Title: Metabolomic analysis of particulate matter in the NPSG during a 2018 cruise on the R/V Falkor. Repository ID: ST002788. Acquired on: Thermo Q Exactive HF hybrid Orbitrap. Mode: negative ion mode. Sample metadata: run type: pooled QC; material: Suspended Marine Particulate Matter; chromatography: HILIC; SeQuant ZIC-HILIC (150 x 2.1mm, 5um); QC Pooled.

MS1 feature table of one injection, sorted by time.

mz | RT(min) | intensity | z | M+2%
157.015 | 20.50 | 1.5e5 | - | -
104.024 | 20.50 | 1.1e5 | - | -
173.977 | 20.50 | 9.3e4 | - | -
99.044 | 20.52 | 1.0e5 | - | -
129.091 | 20.52 | 8.5e4 | - | -
98.966 | 20.53 | 1.2e5 | - | -
115.039 | 20.55 | 1.2e5 | - | -
304.921 | 20.55 | 8.6e4 | - | -
322.919 | 20.55 | 8.0e4 | - | -
87.044 | 20.56 | 2.2e5 | - | -
89.023 | 20.56 | 1.3e5 | - | -
125.899 | 20.56 | 1.2e5 | - | -
137.046 | 20.56 | 9.1e4 | - | -
60.870 | 20.58 | 4.3e5 | - | -
158.007 | 20.58 | 9.5e4 | - | -
129.055 | 20.61 | 1.5e5 | - | -
67.029 | 20.61 | 1.2e5 | - | -
160.062 | 20.61 | 8.3e4 | - | -
61.027 | 20.62 | 2.5e5 | - | -
95.979 | 20.62 | 1.1e5 | - | -
185.082 | 20.62 | 1.1e5 | - | -
69.008 | 20.64 | 1.6e5 | - | -
60.974 | 20.64 | 1.5e5 | - | -
94.913 | 20.64 | 1.1e5 | - | -
174.067 | 20.66 | 1.2e5 | - | -
98.035 | 20.66 | 1.1e5 | - | -
60.957 | 20.67 | 2.3e5 | - | -
200.094 | 20.67 | 1.0e5 | - | -
216.089 | 20.72 | 1.8e5 | - | -
110.024 | 20.72 | 1.1e5 | - | -
127.039 | 20.72 | 8.1e4 | - | -
227.300 | 20.73 | 2.0e5 | - | -
205.072 | 20.73 | 1.7e5 | - | -
249.970 | 20.73 | 8.1e4 | - | -
154.061 | 20.75 | 7.4e4 | - | -
60.869 | 20.76 | 4.7e5 | - | -
89.023 | 20.76 | 1.6e5 | - | -
198.956 | 20.76 | 1.0e5 | - | -
222.915 | 20.76 | 1.0e5 | - | -
114.935 | 20.78 | 3.8e5 | - | -
61.005 | 20.78 | 2.2e5 | - | -
248.922 | 20.78 | 2.2e5 | - | -
94.963 | 20.78 | 1.2e5 | - | -
60.978 | 20.79 | 1.6e5 | - | -
256.911 | 20.83 | 1.7e5 | - | -
143.107 | 20.84 | 1.8e5 | - | -
60.974 | 20.84 | 1.7e5 | - | -
268.919 | 20.84 | 1.7e5 | - | -
188.954 | 20.84 | 1.4e5 | - | -
304.921 | 20.84 | 1.3e5 | - | -
214.933 | 20.84 | 1.0e5 | - | -
107.043 | 20.86 | 5.3e5 | - | -
90.009 | 20.86 | 5.0e5 | - | -
125.035 | 20.86 | 4.8e5 | - | -
93.008 | 20.86 | 4.2e5 | - | -
111.055 | 20.86 | 4.2e5 | - | -
138.066 | 20.86 | 4.1e5 | - | -
173.046 | 20.86 | 2.6e5 | - | -
127.050 | 20.86 | 2.2e5 | - | -
173.082 | 20.86 | 2.0e5 | - | -
108.056 | 20.86 | 1.9e5 | - | -
61.010 | 20.86 | 1.7e5 | - | -
191.093 | 20.86 | 1.5e5 | - | -
101.023 | 20.86 | 1.2e5 | - | -
117.019 | 20.86 | 1.2e5 | - | -
161.082 | 20.86 | 9.4e4 | - | -
98.966 | 20.87 | 9.9e4 | - | -
165.077 | 20.89 | 1.4e5 | - | -
157.015 | 20.89 | 1.4e5 | - | -
312.902 | 20.90 | 1.6e5 | - | -
89.023 | 20.92 | 1.4e5 | - | -
138.066 | 20.93 | 4.8e5 | - | -
177.077 | 20.93 | 3.8e5 | - | -
96.008 | 20.93 | 3.5e5 | - | -
161.046 | 20.93 | 3.5e5 | - | -
76.987 | 20.93 | 2.6e5 | - | -
61.027 | 20.93 | 2.4e5 | - | -
144.056 | 20.93 | 2.2e5 | - | -
96.056 | 20.93 | 2.1e5 | - | -
134.071 | 20.93 | 1.9e5 | - | -
100.003 | 20.93 | 1.1e5 | - | -
129.030 | 20.93 | 1.1e5 | - | -
128.034 | 20.93 | 9.9e4 | - | -
60.870 | 20.95 | 4.6e5 | - | -
93.008 | 20.95 | 4.2e5 | - | -
133.059 | 20.95 | 1.7e5 | - | -
89.013 | 20.95 | 1.6e5 | - | -
129.091 | 20.96 | 1.0e5 | - | -
72.008 | 20.96 | 9.6e4 | - | -
222.915 | 20.98 | 1.3e5 | - | -
289.897 | 20.98 | 1.2e5 | - | -
204.089 | 20.98 | 8.8e4 | - | -
165.041 | 20.98 | 8.7e4 | - | -
169.051 | 20.99 | 8.4e4 | - | -
60.870 | 21.01 | 5.5e5 | - | -
227.304 | 21.01 | 1.9e5 | - | -
108.039 | 21.01 | 1.2e5 | - | -
198.956 | 21.03 | 1.3e5 | - | -
121.040 | 21.04 | 3.5e5 | - | -
149.046 | 21.04 | 3.3e5 | - | -
